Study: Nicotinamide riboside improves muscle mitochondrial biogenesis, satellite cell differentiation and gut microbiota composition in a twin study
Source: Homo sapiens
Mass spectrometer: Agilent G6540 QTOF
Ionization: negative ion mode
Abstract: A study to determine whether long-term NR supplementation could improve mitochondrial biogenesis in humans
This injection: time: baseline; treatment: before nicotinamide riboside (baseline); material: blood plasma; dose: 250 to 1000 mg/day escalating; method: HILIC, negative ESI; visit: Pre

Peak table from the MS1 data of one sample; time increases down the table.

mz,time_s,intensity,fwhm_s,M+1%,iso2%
578.999,244,1.4e3,34,-,-
428.999,244,1.2e3,6,-,-
650.999,244,1.2e3,48,-,-
354.994,244,1.1e3,10,-,-
226.991,244,1.1e3,5,-,-
807.002,244,1.1e3,28,-,-
328.993,244,9.6e2,7,-,-
665.001,244,9.5e2,18,-,-
809.005,244,9.4e2,20,-,-
921.013,244,9.4e2,5,-,-
563.000,245,1.4e3,49,-,-
426.992,245,1.4e3,48,-,-
360.991,245,1.2e3,4,-,-
378.995,245,1.2e3,6,-,-
602.996,245,1.1e3,29,-,-
763.003,245,1.1e3,61,-,-
754.999,245,1.0e3,28,-,-
286.989,245,1.0e3,7,-,-
886.998,245,1.0e3,6,-,-
566.999,246,1.3e3,49,-,-
616.998,246,1.2e3,28,-,-
631.006,246,1.1e3,6,-,-
839.009,246,9.8e2,5,-,-
450.994,246,1.5e3,43,-,-
392.988,246,1.2e3,9,-,-
731.002,246,1.1e3,38,-,-
488.995,247,1.4e3,56,-,-
594.995,247,1.3e3,2,-,-
713.003,247,1.3e3,23,-,-
766.997,247,1.1e3,5,-,-
765.001,247,1.0e3,39,-,-
569.001,247,1.0e3,18,-,-
811.003,247,1.0e3,53,-,-
408.991,248,1.5e3,12,-,-
580.998,248,1.4e3,26,-,-
423.001,248,1.3e3,6,-,-
386.992,248,1.3e3,6,-,-
118.993,248,1.2e3,20,-,-
558.997,248,1.1e3,21,-,-
288.995,248,1.0e3,21,-,-
827.010,248,1.0e3,4,-,-
314.989,249,1.4e3,4,-,-
402.997,249,1.3e3,12,-,-
646.995,249,1.2e3,15,-,-
686.999,249,1.2e3,22,-,-
446.998,249,1.1e3,18,-,-
310.993,249,1.1e3,16,-,-
627.005,249,1.1e3,4,-,-
769.001,249,1.1e3,42,-,-
436.996,249,1.4e3,17,-,-
448.998,249,1.3e3,28,-,-
428.994,249,1.2e3,4,-,-
296.998,249,1.2e3,21,-,-
560.996,249,1.2e3,20,-,-
280.991,249,1.2e3,21,-,-
683.002,249,1.1e3,18,-,-
531.003,249,1.1e3,6,-,-
380.996,249,1.0e3,12,-,-
591.000,249,1.0e3,4,-,-
793.003,249,9.9e2,28,-,-
777.009,249,9.4e2,5,-,-
572.996,250,1.4e3,39,-,-
694.991,250,1.4e3,23,-,-
649.000,250,1.4e3,36,-,-
484.998,250,1.4e3,25,-,-
709.003,250,1.3e3,46,-,-
759.001,250,1.1e3,34,-,-
218.991,250,1.0e3,3,-,-
399.000,250,1.0e3,17,-,-
917.009,250,1.0e3,25,-,-
871.008,250,1.0e3,12,-,-
681.006,250,9.9e2,6,-,-
744.991,250,9.8e2,7,-,-
556.994,250,1.3e3,12,-,-
699.001,250,1.2e3,12,-,-
723.002,250,1.1e3,25,-,-
755.006,250,1.1e3,15,-,-
781.002,250,1.1e3,37,-,-
653.004,250,1.1e3,13,-,-
252.989,250,1.1e3,15,-,-
845.002,250,1.1e3,27,-,-
286.988,250,1.0e3,9,-,-
813.004,250,1.0e3,24,-,-
785.003,250,1.0e3,35,-,-
667.002,250,9.5e2,15,-,-
865.007,250,9.4e2,6,-,-
587.001,251,1.4e3,34,-,-
532.997,251,1.3e3,24,-,-
494.992,251,1.3e3,35,-,-
430.994,251,1.3e3,14,-,-
677.000,251,1.2e3,43,-,-
460.999,251,1.1e3,16,-,-
603.005,251,1.1e3,5,-,-
589.000,251,1.0e3,14,-,-
412.994,252,1.3e3,20,-,-
340.997,252,1.3e3,42,-,-
362.992,252,1.3e3,27,-,-
382.995,252,1.2e3,29,-,-
228.992,252,1.2e3,14,-,-
791.002,252,1.1e3,31,-,-
551.001,252,1.1e3,6,-,-
668.998,252,9.6e2,5,-,-
334.992,252,1.5e3,52,-,-
663.000,252,1.3e3,32,-,-
725.012,252,1.3e3,11,-,-
655.000,252,1.2e3,36,-,-
424.995,252,1.1e3,15,-,-
487.002,252,1.1e3,5,-,-
446.990,252,1.1e3,10,-,-
644.992,252,1.1e3,16,-,-
349.001,252,1.0e3,4,-,-
823.008,252,1.0e3,40,-,-
831.002,252,9.8e2,24,-,-
749.000,252,9.7e2,13,-,-
516.996,253,1.5e3,17,-,-
504.999,253,1.4e3,59,-,-
418.990,253,1.4e3,7,-,-
464.997,253,1.4e3,25,-,-
430.989,253,1.3e3,7,-,-
596.994,253,1.3e3,6,-,-
574.994,253,1.2e3,12,-,-
753.001,253,1.1e3,34,-,-
689.002,253,1.0e3,13,-,-
925.009,253,1.0e3,30,-,-
795.001,253,1.0e3,35,-,-
843.008,253,1.0e3,9,-,-
787.003,253,9.5e2,34,-,-
314.992,253,1.4e3,34,-,-
623.007,253,1.3e3,4,-,-
546.999,253,1.2e3,23,-,-
576.996,253,1.2e3,40,-,-
266.995,253,1.2e3,9,-,-
496.996,253,1.2e3,18,-,-
492.998,253,1.1e3,9,-,-
367.000,253,1.1e3,4,-,-
661.002,253,1.1e3,31,-,-
684.996,253,1.1e3,46,-,-
590.995,253,1.1e3,20,-,-
807.008,253,1.0e3,23,-,-
775.004,253,1.0e3,20,-,-
476.994,253,1.0e3,11,-,-
254.989,253,1.0e3,9,-,-
512.993,253,1.0e3,6,-,-
779.002,253,9.8e2,33,-,-
652.999,253,9.8e2,24,-,-
687.009,253,9.4e2,2,-,-
692.994,253,9.4e2,9,-,-
370.996,254,1.3e3,32,-,-
518.998,254,1.2e3,30,-,-
414.993,254,1.2e3,5,-,-
338.991,254,1.2e3,11,-,-
426.998,254,1.2e3,5,-,-
670.998,254,1.1e3,23,-,-
726.999,254,1.1e3,26,-,-
508.999,254,1.1e3,5,-,-
690.999,254,1.0e3,30,-,-
588.990,254,1.0e3,15,-,-
368.992,255,1.5e3,40,-,-
434.995,255,1.4e3,23,-,-
462.995,255,1.3e3,46,-,-
380.989,255,1.2e3,7,-,-
274.993,255,1.2e3,37,-,-
502.994,255,1.2e3,21,-,-
332.997,255,1.1e3,24,-,-
478.996,255,1.1e3,25,-,-
364.996,255,1.1e3,7,-,-
841.001,255,9.8e2,15,-,-
772.997,255,9.6e2,22,-,-
458.993,255,1.3e3,39,-,-
498.995,255,1.2e3,15,-,-
624.998,255,1.2e3,13,-,-
316.992,255,1.1e3,20,-,-
730.998,255,1.1e3,24,-,-
647.002,255,1.0e3,15,-,-
608.996,255,9.9e2,6,-,-
384.994,256,1.4e3,32,-,-
530.991,256,1.2e3,6,-,-
612.997,256,1.2e3,12,-,-
306.999,256,1.2e3,9,-,-
620.994,256,1.0e3,12,-,-
442.994,256,1.0e3,24,-,-
850.994,256,9.5e2,15,-,-
666.999,256,9.4e2,4,-,-
542.987,256,9.3e2,4,-,-
643.002,257,1.3e3,15,-,-
669.005,257,1.2e3,23,-,-
392.988,257,9.6e2,4,-,-
426.983,257,1.4e3,4,-,-
280.985,257,1.3e3,11,-,-
388.998,257,1.1e3,8,-,-
777.011,257,1.1e3,4,-,-
538.995,258,1.4e3,35,-,-
697.000,258,1.2e3,40,-,-
482.994,258,1.3e3,34,-,-
226.992,258,1.2e3,12,-,-
744.989,258,9.9e2,6,-,-
292.989,259,1.3e3,25,-,-
526.991,259,1.2e3,9,-,-
493.004,259,1.2e3,3,-,-
638.998,259,1.1e3,18,-,-
468.991,259,1.1e3,18,-,-
558.995,259,1.0e3,19,-,-
430.998,259,9.6e2,7,-,-
218.988,260,1.4e3,17,-,-
424.990,260,1.1e3,5,-,-
646.991,260,9.9e2,6,-,-
474.990,260,9.5e2,4,-,-
352.991,260,1.2e3,16,-,-
629.004,260,9.6e2,5,-,-
418.993,261,1.5e3,21,-,-
258.998,261,1.4e3,17,-,-
348.996,261,1.3e3,20,-,-
426.989,261,1.2e3,4,-,-
596.997,261,1.1e3,16,-,-
583.000,261,1.0e3,11,-,-
394.987,261,1.5e3,17,-,-
707.003,261,1.2e3,17,-,-
530.997,261,1.2e3,20,-,-
704.999,261,1.1e3,15,-,-
566.996,261,1.1e3,7,-,-
460.995,261,9.9e2,18,-,-
556.999,261,9.4e2,17,-,-
344.989,262,1.4e3,12,-,-
410.994,262,1.2e3,14,-,-
540.998,262,1.1e3,15,-,-
627.004,262,1.1e3,8,-,-
242.989,262,1.0e3,22,-,-
542.996,262,1.0e3,9,-,-
446.991,263,1.1e3,6,-,-
755.009,263,1.0e3,6,-,-
665.004,263,1.0e3,18,-,-
777.001,263,1.0e3,14,-,-
564.992,263,1.3e3,5,-,-
262.994,263,1.2e3,19,-,-
594.994,263,1.2e3,6,-,-
524.994,263,1.1e3,6,-,-
344.985,264,1.2e3,13,-,-
572.998,264,1.2e3,15,-,-
444.989,264,1.2e3,20,-,-
354.988,264,1.1e3,14,-,-
332.997,264,1.1e3,9,-,-
881.005,264,9.7e2,39,-,-
180.990,264,1.2e3,6,-,-
508.999,264,1.1e3,5,-,-
386.989,264,1.1e3,4,-,-
529.000,264,1.1e3,15,-,-
568.990,264,1.1e3,4,-,-
744.998,264,1.0e3,4,-,-
392.991,264,1.0e3,8,-,-
220.987,264,9.8e2,9,-,-
597.005,264,9.4e2,6,-,-
408.990,265,1.4e3,8,-,-
688.995,265,1.2e3,4,-,-
456.999,265,1.1e3,5,-,-
671.004,265,1.0e3,6,-,-
320.989,265,9.8e2,5,-,-
494.988,265,9.6e2,5,-,-
230.987,266,1.4e3,23,-,-
318.989,266,1.3e3,16,-,-
506.993,266,1.3e3,12,-,-
474.995,266,1.2e3,15,-,-
611.001,266,1.1e3,6,-,-
554.999,266,1.1e3,29,-,-
681.002,266,1.1e3,7,-,-
537.000,266,1.1e3,5,-,-
548.997,266,1.1e3,16,-,-
574.999,266,1.1e3,8,-,-
751.009,266,9.6e2,13,-,-
775.001,266,9.5e2,13,-,-
270.997,266,9.5e2,6,-,-
614.995,266,1.4e3,10,-,-
420.992,266,1.3e3,6,-,-
414.999,266,1.2e3,15,-,-
584.997,266,1.2e3,26,-,-
470.996,266,1.1e3,12,-,-
659.000,266,1.1e3,48,-,-
284.999,266,1.1e3,9,-,-
717.000,266,1.0e3,43,-,-
346.994,266,1.0e3,22,-,-
527.000,266,1.0e3,6,-,-
693.004,266,9.9e2,19,-,-
278.989,266,9.5e2,13,-,-
476.992,267,1.3e3,12,-,-
540.992,267,1.2e3,13,-,-
508.993,267,1.1e3,12,-,-
446.997,267,1.1e3,6,-,-
687.001,267,1.1e3,19,-,-
570.999,267,1.0e3,17,-,-
388.998,267,1.0e3,7,-,-
622.996,267,1.0e3,14,-,-
462.988,267,1.0e3,9,-,-
663.003,267,1.0e3,11,-,-
794.996,267,1.0e3,12,-,-
280.990,267,9.5e2,6,-,-
666.994,267,9.4e2,9,-,-
378.995,268,1.4e3,18,-,-
552.995,268,1.2e3,15,-,-
370.993,268,1.2e3,14,-,-
567.001,268,1.1e3,9,-,-
240.991,268,9.7e2,13,-,-
534.998,268,9.7e2,9,-,-
304.993,268,9.6e2,13,-,-
440.992,268,1.5e3,6,-,-
697.004,268,1.3e3,11,-,-
492.997,268,1.2e3,12,-,-
306.996,268,1.2e3,15,-,-
588.999,268,1.1e3,7,-,-
426.992,268,1.0e3,15,-,-
664.994,268,1.0e3,7,-,-
712.997,269,1.1e3,12,-,-
496.999,269,1.0e3,11,-,-
735.002,269,1.0e3,28,-,-
332.992,269,1.0e3,4,-,-
510.994,269,9.9e2,15,-,-
725.008,269,9.7e2,9,-,-
119.036,269,9.5e2,24,-,-
644.993,269,1.3e3,12,-,-
398.997,269,1.2e3,10,-,-
649.002,269,1.2e3,9,-,-
366.994,269,1.2e3,20,-,-
286.989,269,1.1e3,6,-,-
616.994,269,1.0e3,18,-,-
707.003,269,9.6e2,9,-,-
595.002,270,1.2e3,6,-,-
537.006,270,1.1e3,7,-,-
250.994,270,1.0e3,19,-,-
603.001,270,1.0e3,6,-,-
613.003,270,1.0e3,11,-,-
763.009,270,1.0e3,9,-,-
372.999,270,9.7e2,6,-,-
805.002,270,9.4e2,10,-,-
758.995,270,9.3e2,8,-,-
390.999,271,1.4e3,15,-,-
284.995,271,1.2e3,16,-,-
647.003,271,1.1e3,4,-,-
570.991,271,1.1e3,8,-,-
392.985,271,1.1e3,5,-,-
635.001,271,1.0e3,33,-,-
829.002,271,1.0e3,75,-,-
542.993,271,1.0e3,5,-,-
431.000,271,9.7e2,6,-,-
432.995,271,9.7e2,8,-,-
302.992,271,1.4e3,12,-,-
568.999,271,1.1e3,6,-,-
628.997,271,1.1e3,11,-,-
362.995,271,1.0e3,7,-,-
685.005,271,1.0e3,9,-,-
348.994,271,1.0e3,6,-,-
560.997,271,9.8e2,7,-,-
540.999,271,9.6e2,5,-,-
364.991,271,9.6e2,18,-,-
600.992,271,9.4e2,6,-,-
130.993,272,1.3e3,24,-,-
681.006,272,1.1e3,5,-,-
564.999,272,1.1e3,7,-,-
346.991,272,1.1e3,5,-,-
715.005,272,1.0e3,10,-,-
296.998,272,1.0e3,4,-,-
640.993,272,9.9e2,4,-,-
667.011,272,9.5e2,5,-,-
226.995,272,1.4e3,16,-,-
422.995,272,1.2e3,5,-,-
604.997,272,1.2e3,6,-,-
711.005,272,1.1e3,9,-,-
550.995,272,1.1e3,4,-,-
478.993,272,1.0e3,6,-,-
526.992,272,9.9e2,6,-,-
621.000,272,9.6e2,6,-,-
744.985,272,9.6e2,8,-,-
516.996,272,9.5e2,5,-,-
525.000,272,9.4e2,9,-,-
298.994,272,9.4e2,7,-,-
418.996,273,1.2e3,4,-,-
386.993,273,1.2e3,7,-,-
392.990,273,1.2e3,4,-,-
462.990,274,1.1e3,4,-,-
314.988,274,1.0e3,2,-,-
1098.798,275,9.5e2,10,-,-
1336.760,279,1.1e3,9,-,-
1268.768,280,1.4e3,9,-,-
1200.782,281,1.2e3,10,-,-
1166.787,281,9.7e2,10,-,-
1234.775,281,9.6e2,6,-,-
826.851,282,1.4e3,6,-,-
1030.816,282,1.1e3,7,-,-
256.986,282,1.1e3,12,-,-
758.864,283,1.0e3,5,-,-
615.005,283,1.1e3,6,-,-
314.988,284,1.0e3,11,-,-
564.997,285,1.2e3,4,-,-
458.990,285,9.7e2,9,-,-
318.985,285,1.1e3,9,-,-
513.000,285,1.0e3,8,-,-
482.994,285,1.0e3,7,-,-
394.987,285,1.0e3,9,-,-
370.997,285,9.7e2,18,-,-
506.999,286,1.1e3,4,-,-
412.992,286,9.5e2,3,-,-
578.868,286,1.1e3,12,-,-
400.993,286,1.0e3,6,-,-
